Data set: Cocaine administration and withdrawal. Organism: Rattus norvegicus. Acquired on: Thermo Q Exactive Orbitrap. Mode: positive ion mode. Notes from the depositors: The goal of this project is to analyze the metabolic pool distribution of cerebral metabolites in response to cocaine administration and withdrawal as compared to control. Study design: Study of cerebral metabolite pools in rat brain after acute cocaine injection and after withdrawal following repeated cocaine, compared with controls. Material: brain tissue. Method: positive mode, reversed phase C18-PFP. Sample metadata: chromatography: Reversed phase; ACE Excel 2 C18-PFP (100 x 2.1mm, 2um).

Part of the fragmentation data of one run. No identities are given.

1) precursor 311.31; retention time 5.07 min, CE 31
[97.15, 4]
[115.21, 5]
[135.01, 5]
[147.23, 4]
[162.09, 4]
[167.17, 4]
[174.28, 4]
[177.19, 7]
[181.00, 5]
[192.27, 4]
[209.34, 4]
[219.04, 11]
[223.36, 9]
[225.04, 3]
[235.55, 9]
[236.86, 30]
[251.07, 13]
[252.89, 12]
[264.98, 13]
[266.04, 4]
[267.13, 15]
[268.08, 9]
[274.14, 7]
[275.22, 3]
[278.21, 12]
[279.07, 31]
[280.16, 9]
[281.34, 5]
[287.37, 3]
[290.17, 5]
[293.19, 100]
[294.26, 40]
[296.93, 14]
[302.18, 13]
[303.40, 7]
[311.40, 8]

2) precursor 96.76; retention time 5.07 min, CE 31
[55.12, 58]
[66.99, 7]
[69.11, 100]
[79.15, 27]

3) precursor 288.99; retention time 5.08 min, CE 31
[100.14, 3]
[118.13, 12]
[144.10, 8]
[145.13, 1]
[164.23, 1]
[243.12, 3]
[257.14, 1]
[270.23, 100]
[271.24, 25]

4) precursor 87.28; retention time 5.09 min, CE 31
[55.09, 100]
[56.06, 3]
[57.16, 13]
[59.17, 2]
[69.08, 73]
[70.19, 3]

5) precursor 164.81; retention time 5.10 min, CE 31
[118.12, 1]
[132.02, 10]
[133.08, 100]
[133.96, 3]
[151.01, 1]

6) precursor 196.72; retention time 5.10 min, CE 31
[84.97, 4]
[95.14, 11]
[99.17, 6]
[105.13, 23]
[109.22, 11]
[113.09, 4]
[119.05, 10]
[121.17, 6]
[123.27, 8]
[125.10, 4]
[127.13, 6]
[135.18, 8]
[136.36, 4]
[137.18, 20]
[138.18, 5]
[139.17, 5]
[140.08, 4]
[141.08, 27]
[147.16, 17]
[148.02, 3]
[150.20, 12]
[151.14, 25]
[152.08, 12]
[152.98, 14]
[154.11, 21]
[155.23, 8]
[161.19, 13]
[163.96, 88]
[165.08, 40]
[166.24, 7]
[167.16, 22]
[168.08, 20]
[169.16, 18]
[178.11, 52]
[179.11, 100]
[180.20, 5]

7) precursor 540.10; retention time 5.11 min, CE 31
[236.15, 12]
[281.12, 19]
[282.29, 15]
[283.06, 15]
[284.04, 13]
[309.90, 14]
[335.26, 17]
[339.65, 21]
[357.50, 17]
[358.89, 12]
[391.12, 12]
[399.16, 15]
[407.78, 23]
[423.41, 16]
[425.31, 14]
[467.24, 21]
[477.28, 16]
[479.46, 26]
[481.69, 18]
[493.23, 39]
[494.10, 18]
[495.09, 29]
[495.85, 16]
[496.58, 35]
[503.44, 26]
[504.84, 12]
[507.22, 65]
[508.30, 27]
[509.31, 37]
[510.29, 29]
[521.46, 100]
[522.48, 64]
[523.19, 56]
[524.61, 30]
[527.35, 16]
[528.47, 39]

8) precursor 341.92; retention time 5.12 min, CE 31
[295.11, 1]
[309.18, 2]
[310.24, 2]
[323.20, 2]
[325.02, 100]

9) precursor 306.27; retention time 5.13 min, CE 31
[144.98, 9]
[216.65, 7]
[273.14, 1]
[287.16, 1]
[288.89, 100]

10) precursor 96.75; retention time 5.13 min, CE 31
[55.17, 38]
[67.06, 3]
[69.11, 97]
[77.22, 13]
[79.14, 100]
[97.09, 11]

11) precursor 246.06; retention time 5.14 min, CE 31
[113.11, 9]
[133.09, 4]
[156.23, 12]
[157.11, 4]
[161.07, 7]
[170.95, 6]
[173.22, 4]
[182.59, 4]
[185.08, 8]
[187.15, 9]
[189.23, 6]
[190.31, 6]
[191.40, 6]
[192.12, 10]
[196.92, 4]
[199.01, 38]
[200.06, 20]
[201.03, 21]
[202.07, 12]
[202.96, 29]
[204.02, 5]
[213.09, 41]
[214.09, 22]
[215.02, 21]
[217.06, 14]
[218.18, 8]
[218.91, 8]
[219.52, 4]
[227.07, 62]
[228.26, 62]
[229.11, 100]
[230.37, 7]
[231.01, 4]
[232.07, 5]
[233.01, 5]
[237.66, 10]

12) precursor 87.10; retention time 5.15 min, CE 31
[55.10, 100]
[57.17, 10]
[59.13, 1]
[69.09, 64]
[87.11, 1]

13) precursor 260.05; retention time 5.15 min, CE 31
[94.15, 15]
[111.11, 5]
[146.16, 11]
[149.19, 7]
[150.26, 2]
[158.15, 9]
[159.17, 2]
[167.10, 32]
[168.18, 2]
[171.12, 3]
[175.15, 7]
[176.19, 4]
[185.09, 94]
[186.10, 21]
[198.65, 2]
[199.25, 5]
[201.03, 3]
[203.10, 5]
[204.16, 100]
[213.02, 8]
[214.03, 2]
[215.08, 6]
[216.15, 2]
[217.20, 5]
[222.96, 5]
[226.37, 2]
[227.05, 27]
[228.09, 5]
[229.19, 3]
[231.01, 7]
[241.11, 44]
[242.10, 16]
[243.27, 4]
[244.23, 2]
[245.99, 2]
[260.30, 2]

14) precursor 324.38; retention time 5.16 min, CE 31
[100.10, 34]
[112.27, 3]
[113.17, 8]
[128.10, 4]
[177.27, 3]
[191.22, 3]
[207.24, 6]
[218.29, 3]
[220.19, 3]
[221.24, 11]
[222.29, 3]
[228.27, 3]
[234.17, 3]
[235.28, 4]
[239.27, 5]
[243.24, 4]
[244.33, 9]
[245.46, 5]
[249.50, 3]
[250.29, 4]
[258.24, 5]
[259.22, 5]
[260.37, 3]
[261.34, 6]
[262.27, 5]
[263.29, 4]
[277.29, 3]
[278.31, 4]
[280.22, 10]
[286.32, 7]
[287.27, 20]
[288.29, 19]
[304.31, 4]
[305.36, 34]
[306.32, 100]
[307.30, 20]

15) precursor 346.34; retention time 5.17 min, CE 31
[197.09, 4]
[209.11, 5]
[215.09, 3]
[224.85, 5]
[226.33, 4]
[241.29, 10]
[242.27, 3]
[261.26, 3]
[267.12, 5]
[269.40, 5]
[277.08, 4]
[278.29, 4]
[279.13, 6]
[283.36, 3]
[287.34, 6]
[291.14, 5]
[293.30, 4]
[297.05, 33]
[299.05, 5]
[300.56, 4]
[301.20, 8]
[310.16, 4]
[311.29, 9]
[313.07, 29]
[314.07, 21]
[315.18, 14]
[317.07, 6]
[318.36, 3]
[327.18, 14]
[328.65, 100]
[329.34, 37]
[333.03, 3]
[335.59, 3]
[336.97, 6]
[339.10, 5]
[346.16, 3]

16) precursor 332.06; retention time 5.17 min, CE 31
[191.21, 2]
[285.16, 2]
[286.22, 1]
[287.31, 1]
[297.10, 100]
[299.08, 4]
[300.04, 2]
[301.10, 2]
[303.22, 1]
[313.17, 5]
[314.31, 4]
[315.17, 6]

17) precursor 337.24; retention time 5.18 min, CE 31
[99.05, 5]
[127.13, 10]
[135.02, 7]
[179.28, 4]
[185.35, 5]
[188.99, 5]
[195.25, 7]
[197.01, 29]
[209.10, 8]
[221.27, 9]
[233.13, 4]
[235.09, 12]
[249.25, 7]
[251.30, 6]
[263.14, 100]
[276.08, 8]
[277.17, 14]
[279.08, 4]
[285.34, 6]
[291.12, 5]
[293.28, 8]
[301.41, 6]
[302.37, 5]
[304.20, 8]
[305.15, 41]
[306.15, 7]
[306.99, 4]
[307.94, 6]
[308.82, 7]
[318.41, 18]
[319.23, 61]
[320.23, 28]
[321.53, 13]
[323.38, 5]
[328.35, 5]
[337.26, 27]

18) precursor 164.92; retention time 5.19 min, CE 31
[117.99, 3]
[123.23, 1]
[132.02, 26]
[132.98, 100]
[133.97, 7]
[137.10, 1]
[145.99, 2]
[147.00, 1]
[150.91, 2]

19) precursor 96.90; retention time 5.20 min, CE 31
[55.21, 44]
[57.18, 2]
[67.10, 9]
[68.14, 6]
[69.19, 100]
[70.03, 7]
[77.15, 11]
[79.17, 41]
[97.13, 9]

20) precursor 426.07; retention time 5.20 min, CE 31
[155.16, 1]
[253.98, 2]
[295.06, 1]
[297.71, 1]
[309.12, 1]
[355.30, 21]
[363.31, 1]
[364.63, 1]
[365.49, 1]
[367.16, 2]
[371.48, 1]
[373.14, 100]
[379.10, 2]
[381.07, 18]
[382.21, 4]
[383.13, 5]
[389.37, 1]
[390.30, 4]
[390.99, 14]
[393.22, 6]
[394.24, 3]
[395.24, 2]
[406.70, 1]
[407.30, 4]
[408.30, 3]
[409.35, 2]
[417.14, 4]

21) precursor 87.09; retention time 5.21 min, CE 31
[55.16, 100]
[57.22, 11]
[59.13, 1]
[69.11, 65]
[87.14, 2]

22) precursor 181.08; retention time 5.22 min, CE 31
[116.18, 11]
[132.20, 4]
[133.15, 68]
[134.14, 100]
[135.11, 25]
[136.10, 2]
[149.02, 3]
[152.28, 2]
[153.17, 1]
[161.03, 2]
[162.04, 5]
[163.17, 7]
[164.12, 2]

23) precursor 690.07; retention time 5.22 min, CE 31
[404.27, 21]
[414.53, 12]
[424.06, 18]
[455.52, 16]
[488.26, 19]
[509.11, 17]
[517.21, 14]
[545.30, 14]
[574.54, 16]
[588.67, 13]
[599.04, 13]
[599.98, 17]
[602.40, 19]
[603.49, 33]
[604.64, 32]
[614.51, 15]
[617.50, 100]
[618.64, 43]
[619.69, 17]
[621.31, 13]
[627.74, 13]
[629.97, 21]
[630.84, 15]
[643.21, 46]
[644.21, 25]
[645.31, 13]
[656.81, 70]
[657.75, 63]
[659.04, 32]
[659.93, 19]
[670.91, 59]
[671.61, 66]
[672.47, 34]
[673.40, 20]
[688.40, 22]
[689.76, 20]

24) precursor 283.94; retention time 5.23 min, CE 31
[95.17, 4]
[109.09, 3]
[135.14, 8]
[149.17, 9]
[162.98, 5]
[177.15, 4]
[183.14, 4]
[191.09, 4]
[195.15, 4]
[199.15, 4]
[207.14, 4]
[209.25, 4]
[219.24, 9]
[221.15, 4]
[223.16, 13]
[224.25, 5]
[225.17, 6]
[227.04, 6]
[237.11, 18]
[238.34, 4]
[239.12, 6]
[241.11, 4]
[247.27, 18]
[248.49, 5]
[249.25, 27]
[251.09, 48]
[252.17, 17]
[253.14, 6]
[254.15, 4]
[255.06, 9]
[256.97, 5]
[265.20, 100]
[266.11, 24]
[267.12, 24]
[269.01, 3]
[284.10, 4]

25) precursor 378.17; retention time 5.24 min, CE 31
[144.97, 28]
[215.10, 1]
[215.93, 2]
[216.83, 15]
[288.48, 6]
[289.13, 28]
[360.89, 100]

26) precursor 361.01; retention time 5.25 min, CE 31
[157.16, 14]
[181.25, 10]
[196.56, 16]
[215.44, 21]
[217.17, 16]
[245.14, 11]
[257.05, 16]
[268.72, 26]
[279.08, 21]
[282.13, 10]
[288.35, 10]
[290.63, 12]
[293.23, 14]
[298.84, 18]
[303.42, 13]
[304.40, 14]
[306.16, 18]
[307.81, 19]
[314.71, 32]
[316.12, 26]
[316.89, 37]
[318.03, 28]
[319.05, 14]
[326.13, 17]
[328.22, 17]
[329.02, 21]
[329.92, 48]
[331.09, 32]
[333.09, 40]
[334.52, 11]
[340.95, 12]
[342.26, 38]
[343.16, 69]
[344.20, 11]
[345.65, 23]
[361.30, 100]

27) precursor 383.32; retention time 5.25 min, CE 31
[144.87, 10]
[161.16, 15]
[219.65, 3]
[236.85, 5]
[271.38, 9]
[278.72, 11]
[292.87, 5]
[294.29, 8]
[299.44, 8]
[308.13, 4]
[311.36, 10]
[312.42, 16]
[326.84, 6]
[328.18, 4]
[337.22, 22]
[364.91, 55]
[365.51, 10]
[383.34, 100]

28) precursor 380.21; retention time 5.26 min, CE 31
[144.44, 3]
[145.06, 13]
[146.00, 9]
[215.88, 2]
[216.70, 6]
[217.68, 9]
[289.03, 11]
[289.98, 24]
[290.98, 2]
[361.40, 26]
[362.02, 100]
[362.98, 8]

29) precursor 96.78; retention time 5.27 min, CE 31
[55.12, 100]
[68.18, 13]
[69.12, 60]
[78.99, 55]
[97.00, 14]

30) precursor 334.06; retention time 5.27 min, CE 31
[207.19, 7]
[209.07, 6]
[223.06, 10]
[224.73, 5]
[226.26, 5]
[231.23, 4]
[233.20, 10]
[235.28, 4]
[249.17, 7]
[257.86, 6]
[263.23, 5]
[273.15, 12]
[276.13, 5]
[277.17, 6]
[279.01, 9]
[284.21, 5]
[287.10, 33]
[287.92, 12]
[288.67, 5]
[290.62, 12]
[291.77, 6]
[297.22, 7]
[299.13, 100]
[301.19, 28]
[302.22, 20]
[303.16, 17]
[305.01, 9]
[306.36, 6]
[307.13, 5]
[315.23, 33]
[316.22, 10]
[317.15, 34]
[318.35, 17]
[321.15, 6]
[325.65, 4]
[334.29, 10]

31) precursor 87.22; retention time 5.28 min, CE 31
[55.08, 100]
[57.05, 10]
[59.21, 2]
[69.13, 59]
[87.21, 1]

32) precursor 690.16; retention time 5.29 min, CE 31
[265.17, 3]
[308.39, 3]
[314.78, 2]
[415.28, 3]
[485.08, 4]
[503.12, 7]
[543.16, 18]
[544.52, 3]
[545.47, 5]
[587.47, 6]
[589.01, 2]
[591.74, 2]
[594.70, 2]
[602.59, 100]
[603.70, 36]
[604.66, 8]
[615.87, 3]
[616.61, 2]
[626.81, 5]
[629.02, 6]
[632.97, 3]
[634.92, 3]
[640.74, 3]
[643.21, 3]
[643.96, 3]
[645.21, 3]
[647.49, 2]
[649.35, 7]
[653.29, 2]
[656.83, 9]
[657.60, 10]
[658.57, 7]
[670.56, 8]
[671.63, 18]
[672.64, 44]
[673.24, 47]

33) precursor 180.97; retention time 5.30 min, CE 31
[116.07, 9]
[132.30, 6]
[133.15, 62]
[134.13, 100]
[135.11, 20]
[137.10, 1]
[149.10, 3]
[152.14, 1]
[153.12, 1]
[160.99, 3]
[162.00, 5]
[163.09, 9]
[164.08, 1]

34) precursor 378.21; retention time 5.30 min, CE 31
[145.00, 28]
[215.84, 2]
[216.66, 16]
[288.49, 7]
[289.11, 28]
[345.32, 1]
[359.32, 1]
[360.34, 12]
[360.97, 100]

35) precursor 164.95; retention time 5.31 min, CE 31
[88.13, 1]
[107.13, 1]
[108.16, 1]
[118.03, 2]
[121.08, 1]
[132.04, 28]
[132.97, 100]
[133.97, 6]
[135.02, 1]
[137.18, 1]
[146.08, 2]
[147.06, 2]
[150.95, 2]

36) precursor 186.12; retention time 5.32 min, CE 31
[85.20, 4]
[86.12, 2]
[97.18, 2]
[107.10, 3]
[109.43, 7]
[110.18, 100]
[111.15, 8]
[113.08, 3]
[116.12, 2]
[123.12, 14]
[124.26, 2]
[125.13, 5]
[126.14, 13]
[127.08, 4]
[129.07, 2]
[130.22, 3]
[131.14, 2]
[138.26, 3]
[139.06, 14]
[140.17, 13]
[141.20, 5]
[142.23, 5]
[143.18, 9]
[149.07, 9]
[150.21, 3]
[151.17, 8]
[153.17, 42]
[154.13, 15]
[154.93, 7]
[156.98, 17]
[158.11, 6]
[159.13, 2]
[167.07, 82]
[168.16, 32]
[169.15, 53]
[170.11, 4]

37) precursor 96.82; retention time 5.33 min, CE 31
[55.23, 100]
[69.25, 42]
[79.15, 31]

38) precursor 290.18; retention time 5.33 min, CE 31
[214.95, 3]
[221.07, 1]
[227.11, 3]
[228.05, 3]
[228.96, 2]
[231.07, 2]
[232.88, 4]
[241.27, 1]
[243.09, 4]
[244.02, 2]
[245.14, 2]
[247.12, 2]
[255.11, 3]
[256.94, 5]
[258.07, 2]
[259.23, 3]
[260.41, 1]
[261.12, 2]
[262.10, 1]
[271.22, 9]
[272.40, 15]
[273.05, 100]
[274.99, 1]
[290.10, 1]

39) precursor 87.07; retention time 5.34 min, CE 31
[55.08, 100]
[57.21, 10]
[69.10, 58]
[87.24, 1]

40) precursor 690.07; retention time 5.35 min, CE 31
[253.10, 6]
[313.26, 6]
[343.82, 7]
[545.41, 7]
[548.53, 17]
[571.40, 8]
[577.49, 7]
[587.43, 8]
[593.60, 7]
[600.64, 12]
[601.92, 14]
[602.68, 41]
[603.69, 12]
[604.64, 37]
[615.54, 6]
[619.53, 7]
[623.46, 6]
[628.79, 20]
[629.76, 11]
[630.71, 7]
[631.61, 9]
[633.37, 10]
[634.54, 10]
[635.58, 100]
[643.45, 8]
[645.58, 6]
[646.48, 10]
[647.45, 9]
[656.74, 22]
[657.61, 18]
[658.48, 14]
[669.57, 7]
[670.54, 24]
[671.44, 29]
[672.49, 33]
[680.13, 9]
